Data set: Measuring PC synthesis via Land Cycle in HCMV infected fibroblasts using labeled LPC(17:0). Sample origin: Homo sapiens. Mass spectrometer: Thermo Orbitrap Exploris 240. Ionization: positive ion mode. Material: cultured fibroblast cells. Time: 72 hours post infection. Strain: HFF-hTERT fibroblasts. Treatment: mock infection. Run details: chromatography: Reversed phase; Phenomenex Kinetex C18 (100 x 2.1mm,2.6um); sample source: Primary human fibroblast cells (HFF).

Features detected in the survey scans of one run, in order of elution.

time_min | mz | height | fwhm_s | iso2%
6.07 | 746.5685 | 4.8e4 | 11 | -
6.07 | 607.4969 | 4.2e4 | 3 | -
6.08 | 321.3152 | 2.5e5 | 7 | -
6.08 | 489.3130 | 2.4e5 | 16 | -
6.08 | 650.4754 | 1.4e5 | 8 | -
6.08 | 391.2136 | 1.3e5 | 5 | -
6.08 | 911.7500 | 1.1e5 | 6 | -
6.08 | 675.6759 | 1.1e5 | 4 | -
6.08 | 425.4465 | 8.9e4 | 10 | -
6.08 | 303.3046 | 7.8e4 | 7 | -
6.08 | 429.3725 | 7.5e4 | 4 | -
6.08 | 405.3000 | 7.2e4 | 20 | -
6.08 | 697.4669 | 6.0e4 | 4 | -
6.08 | 975.7458 | 5.8e4 | 4 | -
6.08 | 341.2362 | 5.4e4 | 4 | -
6.08 | 397.4153 | 5.3e4 | 6 | -
6.08 | 737.5511 | 4.8e4 | 10 | -
6.08 | 369.3362 | 4.6e4 | 4 | -
6.08 | 576.4176 | 4.1e4 | 14 | -
6.09 | 1155.7341 | 2.2e5 | 4 | 19
6.09 | 329.2429 | 8.6e4 | 5 | -
6.09 | 506.3391 | 4.6e4 | 8 | -
6.10 | 506.4412 | 2.4e5 | 4 | -
6.10 | 1177.7127 | 1.4e5 | 9 | 28
6.10 | 459.2008 | 1.2e5 | 6 | -
6.10 | 673.5279 | 9.9e4 | 6 | -
6.10 | 770.5317 | 5.9e4 | 11 | -
6.10 | 523.2995 | 4.6e4 | 4 | -
6.11 | 776.5798 | 3.9e5 | 14 | -
6.11 | 322.3185 | 7.4e4 | 8 | -
6.11 | 769.6111 | 5.1e4 | 4 | -
6.11 | 829.5000 | 4.1e4 | 6 | -
6.12 | 787.5676 | 5.0e4 | 20 | -
6.12 | 621.3871 | 4.3e4 | 3 | -
6.13 | 790.5955 | 3.1e5 | 8 | -
6.13 | 795.6268 | 2.3e5 | 8 | -
6.13 | 817.5469 | 1.3e5 | 3 | -
6.13 | 931.7189 | 1.2e5 | 4 | -
6.13 | 719.5703 | 9.5e4 | 5 | -
6.13 | 765.5803 | 9.2e4 | 20 | -
6.13 | 640.5512 | 8.5e4 | 6 | -
6.13 | 631.4152 | 8.2e4 | 9 | -
6.13 | 752.5886 | 7.9e4 | 3 | -
6.13 | 901.6405 | 6.9e4 | 4 | -
6.13 | 776.5445 | 6.6e4 | 9 | -
6.13 | 792.6020 | 6.4e4 | 8 | -
6.13 | 907.2599 | 4.8e4 | 28 | -
6.13 | 798.5642 | 4.5e4 | 30 | -
6.13 | 824.5495 | 4.2e4 | 6 | -
6.14 | 579.4021 | 1.9e5 | 6 | -
6.14 | 541.4466 | 1.4e5 | 6 | -
6.14 | 585.4838 | 1.1e5 | 6 | -
6.14 | 781.4990 | 8.0e4 | 5 | -
6.14 | 1022.6609 | 6.5e4 | 4 | -
6.14 | 465.3706 | 6.1e4 | 4 | -
6.14 | 425.3765 | 5.6e4 | 4 | -
6.14 | 1211.6996 | 5.5e4 | 4 | -
6.14 | 953.7053 | 5.5e4 | 9 | -
6.14 | 753.5801 | 5.1e4 | 9 | -
6.14 | 632.4647 | 4.5e4 | 8 | -
6.14 | 819.5907 | 4.2e4 | 14 | -
6.15 | 1189.7174 | 1.8e5 | 4 | -
6.15 | 367.3765 | 8.9e4 | 15 | -
6.15 | 674.5048 | 5.6e4 | 11 | -
6.15 | 700.4914 | 4.6e4 | 13 | -
6.15 | 296.2948 | 4.2e4 | 11 | -
6.16 | 441.2976 | 4.2e5 | 23 | -
6.16 | 425.3625 | 3.2e5 | 7 | -
6.16 | 1167.7353 | 3.1e5 | 4 | -
6.16 | 791.5986 | 2.2e5 | 8 | -
6.16 | 779.5959 | 2.2e5 | 12 | -
6.16 | 506.4203 | 1.8e5 | 23 | -
6.16 | 764.5442 | 1.6e5 | 6 | -
6.16 | 681.5229 | 1.5e5 | 8 | -
6.16 | 775.5675 | 1.4e5 | 16 | -
6.16 | 747.5159 | 1.3e5 | 5 | 28
6.16 | 786.5643 | 1.2e5 | 18 | -
6.16 | 998.6615 | 1.1e5 | 4 | -
6.16 | 688.4914 | 1.1e5 | 13 | -
6.16 | 490.3161 | 1.1e5 | 17 | -
6.16 | 649.5280 | 9.9e4 | 6 | -
6.16 | 590.4330 | 8.3e4 | 16 | -
6.16 | 1020.6445 | 7.2e4 | 4 | -
6.16 | 812.5461 | 7.1e4 | 13 | -
6.16 | 788.5437 | 5.2e4 | 12 | -
6.16 | 818.5896 | 5.0e4 | 15 | -
6.16 | 488.3371 | 4.9e4 | 10 | -
6.16 | 209.2012 | 4.3e4 | 43 | -
6.16 | 514.3949 | 3.9e4 | 42 | -
6.17 | 769.4990 | 2.9e5 | 5 | -
6.17 | 561.4848 | 1.1e5 | 7 | -
6.17 | 791.4812 | 8.7e4 | 7 | -
6.17 | 843.4988 | 7.9e4 | 4 | -
6.17 | 821.5172 | 5.9e4 | 4 | -
6.17 | 865.4822 | 5.4e4 | 4 | -
6.17 | 793.4973 | 5.0e4 | 4 | -
6.17 | 381.3342 | 4.6e4 | 4 | -
6.17 | 357.0669 | 4.4e4 | 5 | -
6.17 | 459.3025 | 4.2e4 | 4 | -
6.18 | 371.1014 | 1.7e5 | 6 | 20
